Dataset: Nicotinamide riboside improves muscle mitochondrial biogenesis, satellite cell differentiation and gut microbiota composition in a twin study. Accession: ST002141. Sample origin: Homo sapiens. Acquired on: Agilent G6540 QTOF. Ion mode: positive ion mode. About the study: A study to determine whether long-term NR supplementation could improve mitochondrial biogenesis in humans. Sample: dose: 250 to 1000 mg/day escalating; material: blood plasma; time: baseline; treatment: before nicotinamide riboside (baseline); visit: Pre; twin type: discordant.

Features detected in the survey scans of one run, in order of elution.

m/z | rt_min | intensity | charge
213.196 | 1.77 | 3.8e2 | -
512.335 | 1.78 | 1.5e3 | 1
453.397 | 1.78 | 9.1e2 | -
221.093 | 1.78 | 6.3e2 | -
354.339 | 1.78 | 5.5e2 | -
290.288 | 1.78 | 4.8e2 | -
454.370 | 1.78 | 4.5e2 | -
482.325 | 1.79 | 1.2e3 | -
226.183 | 1.79 | 8.9e2 | -
237.232 | 1.79 | 5.2e2 | -
347.317 | 1.79 | 4.8e2 | -
462.263 | 1.79 | 4.1e2 | -
122.054 | 1.80 | 7.6e2 | -
283.174 | 1.80 | 4.2e2 | -
224.130 | 1.80 | 4.1e2 | -
276.196 | 1.81 | 1.3e3 | -
199.131 | 1.81 | 6.8e2 | -
378.327 | 1.81 | 6.5e2 | -
155.117 | 1.81 | 3.9e2 | -
358.367 | 1.81 | 3.8e2 | -
336.317 | 1.82 | 1.1e3 | -
359.127 | 1.82 | 4.6e2 | -
501.279 | 1.82 | 3.9e2 | -
134.117 | 1.83 | 1.6e3 | -
279.170 | 1.83 | 7.2e2 | -
541.450 | 1.83 | 5.8e2 | -
688.521 | 1.83 | 5.6e2 | -
182.985 | 1.83 | 5.2e2 | -
213.145 | 1.83 | 5.0e2 | -
169.133 | 1.83 | 5.0e2 | -
251.185 | 1.83 | 4.5e2 | -
185.164 | 1.83 | 3.9e2 | -
472.377 | 1.83 | 3.7e2 | -
226.083 | 1.84 | 1.9e3 | -
168.123 | 1.84 | 8.9e2 | -
494.322 | 1.84 | 7.9e2 | -
351.329 | 1.84 | 7.3e2 | -
268.140 | 1.84 | 4.0e2 | -
90.935 | 1.85 | 8.1e2 | -
422.349 | 1.85 | 4.6e2 | -
157.134 | 1.86 | 1.1e3 | -
531.221 | 1.86 | 4.9e2 | -
195.149 | 1.87 | 6.4e2 | -
260.070 | 1.88 | 7.5e2 | -
139.050 | 1.88 | 6.7e2 | -
265.117 | 1.88 | 6.3e2 | -
538.349 | 1.88 | 5.4e2 | -
227.175 | 1.89 | 1.3e3 | -
111.055 | 1.89 | 4.6e2 | -
287.172 | 1.89 | 4.6e2 | -
133.077 | 1.89 | 4.5e2 | -
540.367 | 1.90 | 1.8e3 | 1
181.072 | 1.90 | 1.6e3 | -
226.180 | 1.90 | 1.5e3 | -
100.050 | 1.90 | 1.1e3 | -
708.498 | 1.90 | 5.6e2 | -
242.220 | 1.90 | 5.3e2 | -
659.518 | 1.90 | 4.6e2 | -
142.097 | 1.90 | 3.9e2 | -
244.191 | 1.91 | 1.5e3 | -
309.296 | 1.91 | 6.2e2 | -
808.577 | 1.91 | 4.8e2 | -
218.076 | 1.91 | 4.4e2 | -
210.160 | 1.91 | 4.0e2 | -
528.307 | 1.92 | 1.8e3 | -
454.293 | 1.92 | 1.4e3 | -
312.326 | 1.92 | 1.3e3 | -
312.155 | 1.92 | 7.2e2 | -
645.496 | 1.92 | 4.1e2 | -
398.373 | 1.92 | 4.1e2 | -
243.183 | 1.93 | 9.8e2 | -
476.277 | 1.93 | 7.4e2 | -
150.127 | 1.93 | 3.9e2 | -
530.323 | 1.94 | 1.1e3 | 1
626.302 | 1.94 | 1.0e3 | -
528.421 | 1.94 | 4.0e2 | -
313.156 | 1.96 | 8.8e2 | -
288.122 | 1.96 | 4.7e2 | -
199.132 | 1.97 | 9.2e2 | -
112.039 | 1.97 | 8.2e2 | -
386.125 | 1.97 | 5.9e2 | -
679.506 | 1.97 | 4.9e2 | -
210.163 | 1.97 | 4.7e2 | -
498.351 | 1.97 | 4.5e2 | -
251.151 | 1.97 | 4.0e2 | -
564.247 | 1.98 | 1.8e3 | 1
1051.578 | 1.98 | 1.8e3 | 1
570.254 | 1.98 | 1.1e3 | 1
266.223 | 1.98 | 9.4e2 | -
615.175 | 1.98 | 7.8e2 | -
1073.561 | 1.98 | 7.0e2 | -
346.130 | 1.98 | 4.9e2 | -
170.128 | 1.98 | 3.8e2 | -
156.114 | 1.99 | 7.8e2 | -
425.367 | 1.99 | 7.7e2 | -
359.124 | 1.99 | 7.2e2 | -
157.170 | 1.99 | 5.6e2 | -
256.120 | 1.99 | 5.3e2 | -
223.217 | 1.99 | 4.3e2 | -
625.212 | 1.99 | 4.2e2 | -
616.189 | 1.99 | 4.1e2 | -
1027.573 | 2.00 | 1.3e3 | 1
145.985 | 2.00 | 7.1e2 | -
1049.559 | 2.00 | 5.2e2 | 1
601.474 | 2.00 | 4.6e2 | -
807.573 | 2.00 | 4.3e2 | -
89.059 | 2.00 | 4.0e2 | -
279.161 | 2.00 | 3.9e2 | -
313.328 | 2.00 | 3.8e2 | -
336.318 | 2.01 | 8.5e2 | -
540.249 | 2.01 | 7.1e2 | 1
484.404 | 2.01 | 5.1e2 | -
256.173 | 2.01 | 4.6e2 | -
372.345 | 2.01 | 4.3e2 | -
243.134 | 2.02 | 1.5e3 | -
1003.579 | 2.02 | 1.0e3 | 1
601.265 | 2.02 | 8.2e2 | -
409.370 | 2.02 | 7.2e2 | -
546.263 | 2.03 | 6.3e2 | -
440.383 | 2.03 | 5.0e2 | -
1005.592 | 2.03 | 4.7e2 | 1
366.373 | 2.03 | 4.0e2 | -
109.076 | 2.04 | 6.0e2 | -
356.189 | 2.04 | 4.2e2 | -
601.212 | 2.04 | 3.8e2 | -
761.590 | 2.04 | 3.8e2 | -
199.128 | 2.05 | 5.7e2 | -
214.181 | 2.05 | 5.3e2 | -
498.402 | 2.05 | 4.1e2 | -
277.201 | 2.06 | 6.0e2 | -
169.133 | 2.06 | 4.9e2 | -
672.290 | 2.06 | 4.9e2 | -
127.086 | 2.06 | 4.1e2 | -
209.164 | 2.06 | 3.9e2 | -
534.317 | 2.07 | 1.2e3 | -
180.102 | 2.07 | 1.0e3 | -
786.601 | 2.07 | 4.7e2 | 1
210.161 | 2.07 | 4.7e2 | -
130.050 | 2.08 | 1.2e3 | -
337.142 | 2.08 | 1.1e3 | -
365.347 | 2.08 | 8.0e2 | -
289.293 | 2.08 | 7.2e2 | -
523.264 | 2.08 | 5.8e2 | -
168.121 | 2.08 | 5.7e2 | -
131.163 | 2.08 | 4.5e2 | -
472.373 | 2.08 | 4.0e2 | -
551.213 | 2.08 | 4.0e2 | -
115.087 | 2.08 | 3.8e2 | -
199.132 | 2.09 | 9.0e2 | -
301.140 | 2.09 | 8.5e2 | -
134.116 | 2.09 | 5.8e2 | -
585.477 | 2.09 | 4.8e2 | -
378.177 | 2.09 | 4.0e2 | -
513.419 | 2.10 | 8.7e2 | -
224.129 | 2.10 | 6.9e2 | -
248.094 | 2.10 | 6.3e2 | -
601.475 | 2.10 | 4.5e2 | -
336.312 | 2.11 | 1.0e3 | -
363.310 | 2.11 | 7.5e2 | -
251.184 | 2.11 | 5.2e2 | -
176.144 | 2.11 | 4.7e2 | -
349.295 | 2.11 | 4.1e2 | -
384.347 | 2.12 | 1.6e3 | -
290.284 | 2.12 | 5.7e2 | -
172.098 | 2.12 | 5.6e2 | -
212.171 | 2.12 | 4.0e2 | -
111.091 | 2.12 | 3.8e2 | -
126.066 | 2.13 | 1.5e3 | -
227.171 | 2.13 | 1.0e3 | -
485.357 | 2.13 | 9.0e2 | 1
243.183 | 2.13 | 8.0e2 | -
145.076 | 2.13 | 3.9e2 | -
358.092 | 2.14 | 8.4e2 | -
243.208 | 2.14 | 6.7e2 | -
174.124 | 2.14 | 5.5e2 | -
274.164 | 2.14 | 5.1e2 | -
285.299 | 2.15 | 1.0e3 | -
272.233 | 2.15 | 7.6e2 | -
977.556 | 2.15 | 6.6e2 | -
567.181 | 2.15 | 6.3e2 | -
497.345 | 2.15 | 5.9e2 | -
516.250 | 2.16 | 1.4e3 | -
955.580 | 2.16 | 1.2e3 | 1
226.180 | 2.16 | 8.8e2 | -
381.342 | 2.16 | 6.3e2 | -
528.437 | 2.16 | 5.0e2 | -
229.197 | 2.17 | 8.1e2 | -
182.984 | 2.17 | 5.8e2 | -
224.133 | 2.17 | 5.0e2 | -
746.559 | 2.17 | 4.6e2 | -
141.102 | 2.17 | 4.3e2 | -
469.394 | 2.18 | 8.8e2 | -
312.159 | 2.18 | 5.9e2 | -
675.676 | 2.18 | 4.4e2 | -
107.070 | 2.18 | 4.2e2 | -
357.687 | 2.19 | 6.7e2 | -
702.536 | 2.19 | 6.7e2 | -
144.103 | 2.19 | 5.9e2 | -
236.940 | 2.19 | 4.7e2 | -
332.207 | 2.19 | 4.6e2 | -
